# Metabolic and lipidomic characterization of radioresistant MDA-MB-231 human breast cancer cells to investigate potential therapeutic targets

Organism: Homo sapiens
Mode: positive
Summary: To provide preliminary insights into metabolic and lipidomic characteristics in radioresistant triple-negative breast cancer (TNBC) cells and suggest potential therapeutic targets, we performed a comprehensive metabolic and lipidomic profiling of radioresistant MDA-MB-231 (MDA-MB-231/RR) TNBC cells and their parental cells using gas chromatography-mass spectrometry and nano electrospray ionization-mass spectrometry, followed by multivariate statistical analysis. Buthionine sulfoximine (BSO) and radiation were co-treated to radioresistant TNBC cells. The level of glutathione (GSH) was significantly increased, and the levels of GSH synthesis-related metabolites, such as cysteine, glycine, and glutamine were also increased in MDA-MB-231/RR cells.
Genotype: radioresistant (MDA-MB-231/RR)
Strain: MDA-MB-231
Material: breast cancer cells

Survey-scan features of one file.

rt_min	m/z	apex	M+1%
0.04	760.7	6.9e4	-
0.06	800.4	5.3e4	-
0.06	818.9	5.8e4	-
0.06	585.0	4.4e4	-
0.06	720.2	3.7e4	-
0.07	760.1	6.0e4	-
0.07	758.4	4.8e4	-
0.07	802.5	6.8e4	-
0.07	594.8	4.4e4	-
0.07	760.5	1.0e5	-
0.08	800.2	4.4e4	-
0.08	1009.1	3.6e4	-
0.08	759.0	3.6e4	-
0.09	803.0	9.7e4	-
0.09	1012.2	9.2e4	-
0.10	786.9	8.8e4	-
0.10	1012.4	8.7e4	-
0.10	760.6	8.7e4	-
0.10	788.6	5.6e4	-
0.10	1010.7	6.8e4	-
0.10	585.1	4.4e4	-
0.10	802.3	6.3e4	-
0.11	786.1	4.1e4	-
0.14	1011.0	8.4e4	-
0.14	818.6	5.2e4	-
0.14	761.8	5.1e4	-
0.15	1010.5	6.3e4	-
0.15	804.0	6.0e4	-
0.15	786.2	5.8e4	-
0.15	758.6	4.8e4	44
0.15	1012.3	7.9e4	-
0.15	1010.3	4.0e4	-
0.16	1011.7	1.0e5	-
0.16	801.8	5.8e4	-
0.16	760.5	9.9e4	59
0.16	720.3	3.6e4	-
0.16	802.3	5.7e4	-
0.16	803.4	8.6e4	-
0.17	610.7	3.8e4	-
0.18	610.8	4.1e4	-
0.18	819.3	5.4e4	-
0.18	585.1	5.4e4	-
0.18	594.8	3.7e4	-
0.19	1011.6	1.1e5	85
0.19	786.8	9.6e4	-
0.19	800.8	7.8e4	-
0.19	761.2	5.6e4	-
0.19	761.9	4.7e4	-
0.19	746.5	3.9e4	-
0.19	759.9	4.9e4	-
0.19	734.5	3.6e4	-
0.19	819.0	6.1e4	-
0.19	1012.0	7.6e4	-
0.19	788.0	5.6e4	-
0.19	703.5	3.7e4	-
0.20	732.5	5.9e4	-
0.20	801.8	5.7e4	-
0.20	594.9	3.7e4	-
0.20	507.7	4.0e4	-
0.20	1013.3	5.7e4	-
0.21	818.7	6.5e4	-
0.21	800.0	4.3e4	-
0.21	803.2	7.9e4	-
0.21	818.5	5.2e4	-
0.21	758.7	3.8e4	-
0.21	732.7	5.1e4	-
0.22	1010.9	7.6e4	-
0.22	787.1	9.3e4	-
0.22	507.6	5.0e4	-
0.22	585.3	4.4e4	-
0.22	1009.4	4.0e4	-
0.23	1010.4	4.6e4	-
0.24	788.7	4.7e4	-
0.24	786.6	8.8e4	-
0.24	760.6	8.7e4	-
0.24	585.0	4.4e4	-
0.25	802.1	6.5e4	-
0.25	816.9	4.2e4	-
0.25	787.6	8.8e4	-
0.25	818.9	5.4e4	-
0.25	758.4	4.7e4	-
0.25	506.6	1.0e5	-
0.25	801.2	6.1e4	-
0.25	802.1	5.5e4	-
0.25	1013.6	3.7e4	-
0.25	1010.7	6.4e4	-
0.26	1011.9	6.8e4	-
0.26	758.9	3.9e4	-
0.26	732.5	4.9e4	61
0.26	507.6	4.4e4	-
0.26	786.1	3.7e4	-
0.26	610.9	4.1e4	46
0.27	803.1	9.0e4	-
0.27	1009.9	3.8e4	-
0.27	1010.8	6.9e4	-
0.27	788.0	6.5e4	-
0.27	760.5	9.3e4	-
0.27	786.5	8.9e4	-
0.27	818.9	6.5e4	-
0.27	804.7	3.8e4	50
0.28	1011.2	9.3e4	-
0.28	820.2	4.0e4	-
0.29	1011.3	1.3e5	-
0.29	803.9	5.8e4	-
0.29	800.3	5.2e4	-
0.30	1010.9	8.6e4	-
0.30	758.5	3.7e4	-
0.30	1012.4	8.1e4	65
0.31	1010.4	4.2e4	-
0.31	1010.1	3.6e4	-
0.31	1012.1	8.6e4	61
0.31	816.9	4.0e4	-
0.31	507.6	4.8e4	-
0.32	816.2	3.8e4	-
0.33	786.8	1.0e5	-
0.33	608.7	3.9e4	-
0.33	610.1	3.8e4	-
0.33	802.8	9.8e4	-
0.33	801.0	6.8e4	-
0.33	720.4	3.6e4	62
0.33	563.1	3.8e4	-
0.33	800.2	4.5e4	-
0.33	761.2	4.0e4	-
0.34	788.7	4.6e4	-
0.34	801.3	6.3e4	-
0.34	819.0	5.8e4	63
0.34	760.8	7.3e4	-
0.34	507.7	4.0e4	-
0.34	595.0	3.9e4	-
0.35	594.5	4.4e4	-
0.35	1011.5	1.1e5	-
0.35	803.2	1.0e5	-
0.35	758.5	3.9e4	-
0.35	768.4	3.8e4	-
0.35	720.4	4.1e4	-
0.36	760.7	8.9e4	-
0.36	800.7	6.9e4	-
0.36	1012.6	6.4e4	-
0.36	804.0	5.5e4	-
0.36	788.0	6.6e4	-
0.36	758.8	3.7e4	-
0.36	896.1	3.6e4	-
0.37	1010.5	4.4e4	-
0.37	1012.2	8.2e4	-
0.37	787.4	8.1e4	-
0.37	1010.8	7.3e4	-
0.37	1009.3	3.6e4	-
0.38	786.5	9.1e4	-
0.38	819.3	4.8e4	-
0.38	585.1	4.1e4	-
0.39	1011.1	1.1e5	-
0.39	610.5	3.9e4	-
0.39	787.6	5.9e4	-
0.40	594.8	4.3e4	-
0.40	818.3	3.7e4	-
0.40	802.2	7.3e4	-
0.40	1013.3	6.2e4	-
0.40	804.4	5.3e4	-
0.40	804.8	3.7e4	-
0.40	758.5	3.8e4	-
0.41	762.0	4.7e4	-
0.41	786.8	8.8e4	-
0.41	746.5	3.9e4	-
0.41	800.4	5.9e4	-
0.41	1013.3	4.9e4	-
0.41	786.2	4.6e4	-
0.41	585.3	3.6e4	-
0.41	734.6	3.7e4	-
0.42	819.0	5.4e4	-
0.42	819.9	4.6e4	-
0.42	760.7	8.2e4	-
0.42	800.1	4.1e4	-
0.42	789.1	3.8e4	-
0.42	585.1	4.7e4	-
0.43	611.1	4.0e4	-
0.43	819.8	3.7e4	60
0.43	1011.9	8.8e4	-
0.43	759.0	3.8e4	-
0.43	1012.1	9.4e4	-
0.43	615.1	4.0e4	-
0.44	761.5	5.3e4	49
0.45	608.7	4.0e4	-
0.45	593.0	3.8e4	-
0.45	818.9	5.7e4	-
0.46	786.6	9.1e4	-
0.46	804.2	5.6e4	-
0.46	761.7	4.3e4	-
0.46	760.0	3.8e4	-
0.46	732.6	4.9e4	-
0.46	507.6	4.4e4	-
0.46	786.0	4.2e4	-
0.47	611.0	3.6e4	-
0.47	1010.7	6.3e4	-
0.47	732.5	5.5e4	-
0.47	758.5	4.2e4	-
0.47	784.6	3.7e4	-
0.47	787.3	8.5e4	-
0.47	802.9	1.0e5	-
0.47	1013.0	4.4e4	47
0.48	585.2	5.1e4	-
0.48	819.1	5.9e4	-
0.48	786.9	6.9e4	-
0.48	761.7	4.9e4	-
0.49	802.2	7.2e4	-
0.49	788.2	5.4e4	67
0.49	720.4	4.0e4	-
0.50	1012.3	9.1e4	-
0.50	732.5	5.1e4	-
0.50	594.8	4.1e4	-
0.50	804.0	5.0e4	-
0.51	819.5	4.5e4	-
0.51	760.5	1.1e5	-
0.51	800.4	4.5e4	-
0.52	585.0	4.9e4	-
0.52	803.1	9.3e4	-
0.52	507.6	4.7e4	-
0.53	594.7	4.0e4	-
0.53	818.7	5.9e4	73
0.53	506.6	1.1e5	-
0.54	786.8	9.6e4	69
0.54	761.4	5.6e4	-
0.54	800.9	7.5e4	61
0.54	732.5	5.3e4	-
0.54	825.5	3.9e4	-
0.55	804.3	5.2e4	-
0.55	787.7	6.7e4	-
0.55	761.6	6.6e4	-
0.55	610.7	4.0e4	-
0.56	1011.2	1.0e5	-
0.56	1009.3	3.6e4	-
0.57	1011.3	1.1e5	-
0.57	760.6	1.0e5	-
0.57	608.9	3.8e4	-
0.57	761.1	3.7e4	-
0.57	758.6	4.3e4	-
0.58	801.0	8.0e4	-
0.58	820.1	4.5e4	-
0.58	720.6	4.2e4	-
0.58	786.7	9.1e4	-
0.58	1010.7	6.1e4	-
0.58	585.1	4.4e4	-
0.58	782.7	3.7e4	-
0.59	819.1	6.1e4	-
0.59	506.6	9.8e4	45
0.59	789.3	3.8e4	-
0.59	819.4	6.0e4	-
0.59	786.2	5.3e4	-
0.60	1012.3	9.3e4	52
0.60	801.4	5.1e4	-
0.60	788.6	4.6e4	-
0.60	895.5	4.1e4	-
0.60	578.7	3.9e4	-
0.60	732.5	5.2e4	-
0.60	720.4	4.7e4	-
0.60	609.2	3.9e4	-
0.60	746.5	3.7e4	55
0.61	761.5	5.8e4	-
0.61	803.5	7.8e4	-
0.61	1009.3	4.4e4	-
0.61	732.6	4.9e4	60
0.61	758.6	3.8e4	-
0.61	817.0	3.7e4	-
0.62	720.3	3.7e4	-
0.62	761.9	4.2e4	-
0.62	1012.5	7.6e4	-
0.62	818.6	5.6e4	-
0.62	786.1	3.6e4	-
0.63	594.9	4.4e4	-
0.63	585.1	5.1e4	-
0.63	801.0	7.8e4	-
0.63	1013.3	5.0e4	49
0.63	788.8	3.8e4	-
0.64	734.5	3.7e4	53
0.64	804.0	5.8e4	-
0.64	608.8	4.2e4	-
0.65	803.3	8.0e4	66
0.65	732.5	5.7e4	-
0.65	507.7	4.0e4	-
0.66	1011.4	1.0e5	-
0.66	819.6	4.0e4	-
0.66	506.6	1.0e5	-
0.66	1010.3	3.8e4	-
0.66	760.6	1.1e5	54
0.66	720.3	3.6e4	-
0.66	585.1	6.1e4	-
0.66	507.5	4.4e4	-
0.66	789.0	4.0e4	-
0.67	1010.9	7.9e4	-
0.67	1010.5	4.5e4	-
0.67	801.2	6.3e4	-
0.67	803.9	6.8e4	-
0.67	608.6	4.1e4	-
0.68	1013.2	5.3e4	-
0.68	579.1	3.6e4	-
0.68	1011.3	1.0e5	-
0.69	1012.2	7.9e4	-
0.70	733.6	4.0e4	-
0.70	507.5	4.9e4	-
0.71	803.6	6.7e4	-
0.71	1009.3	4.3e4	-
0.71	818.9	6.3e4	-
0.71	732.3	4.0e4	-
0.71	801.6	4.3e4	-
0.72	1010.5	5.9e4	-
0.72	818.1	4.0e4	-
0.72	732.5	5.8e4	-
0.72	803.0	9.9e4	54
0.72	594.8	4.3e4	-
0.72	1010.2	3.7e4	-
0.73	818.6	5.4e4	-
0.73	611.0	4.4e4	-
0.73	800.5	6.1e4	-
0.73	788.2	6.0e4	-
0.73	594.8	3.8e4	-
0.73	506.6	1.0e5	-
0.73	732.3	3.9e4	68
0.73	786.7	9.5e4	-
0.74	720.4	4.2e4	63
0.74	1011.4	1.2e5	-
0.74	787.0	8.8e4	-
0.74	761.3	5.5e4	-
0.74	786.1	4.3e4	-
0.75	788.6	5.5e4	-
0.75	819.0	6.2e4	-
0.76	803.1	1.0e5	-
0.76	819.7	4.3e4	-
0.76	1011.6	1.0e5	-
0.76	610.8	4.8e4	-
0.76	800.7	6.8e4	-
0.76	759.7	3.6e4	-
0.76	610.7	5.1e4	-
0.76	578.7	3.8e4	-
0.76	585.2	5.1e4	-
0.77	786.7	9.4e4	-
0.77	1011.3	1.3e5	66
0.77	760.5	9.9e4	-
0.77	800.9	8.0e4	-
0.78	608.9	4.1e4	-
0.78	506.6	1.0e5	41
0.78	758.6	4.3e4	-
0.79	1011.0	9.7e4	-
0.79	819.2	6.2e4	58
0.79	761.2	4.1e4	-
0.79	802.8	9.9e4	-
0.79	788.7	5.0e4	-
0.80	758.5	4.6e4	-
0.80	578.5	3.8e4	-
0.80	803.4	8.4e4	-
0.80	787.9	6.0e4	-
0.80	732.6	5.3e4	61
0.82	819.4	5.0e4	-
0.82	595.0	4.2e4	-
0.82	720.3	3.7e4	-
0.82	585.1	4.7e4	-
0.82	1013.7	3.8e4	-
0.82	802.8	9.4e4	-
0.83	818.4	4.0e4	-
0.83	1011.9	8.3e4	-
0.83	761.6	5.6e4	62
0.83	789.0	3.8e4	-
0.83	787.3	8.2e4	-
0.83	800.9	7.7e4	-
0.83	734.4	3.9e4	-
0.83	506.6	1.0e5	-
0.83	787.1	8.7e4	-
0.84	761.2	3.9e4	-
0.84	507.5	4.0e4	-
0.84	798.4	3.7e4	-
0.85	760.5	1.1e5	-
0.85	1010.7	6.9e4	-
0.85	817.9	3.9e4	-
0.85	734.5	3.6e4	-
0.85	818.9	5.9e4	77
0.85	1010.3	4.8e4	-
0.85	610.8	4.5e4	-
0.85	1009.4	3.9e4	-
0.85	804.0	5.5e4	-
0.86	786.5	9.3e4	-
0.86	804.4	5.3e4	-
0.86	595.0	3.8e4	-
0.86	818.9	6.4e4	-
0.87	506.7	9.1e4	-
0.87	801.7	5.2e4	-
0.87	801.8	6.0e4	-
0.87	585.2	4.6e4	-
0.87	611.3	3.7e4	-
0.87	786.6	1.0e5	-
0.87	816.8	3.7e4	-
0.87	758.7	3.7e4	-
0.87	819.9	3.8e4	-
0.88	761.4	5.1e4	57
0.88	818.5	4.7e4	-
0.88	758.4	4.2e4	-
0.88	1011.6	1.1e5	76
0.89	804.1	6.6e4	-
0.89	802.2	6.4e4	-
0.89	761.5	5.8e4	50
0.89	800.1	4.5e4	-
0.89	592.7	4.4e4	38
0.89	785.9	3.8e4	-
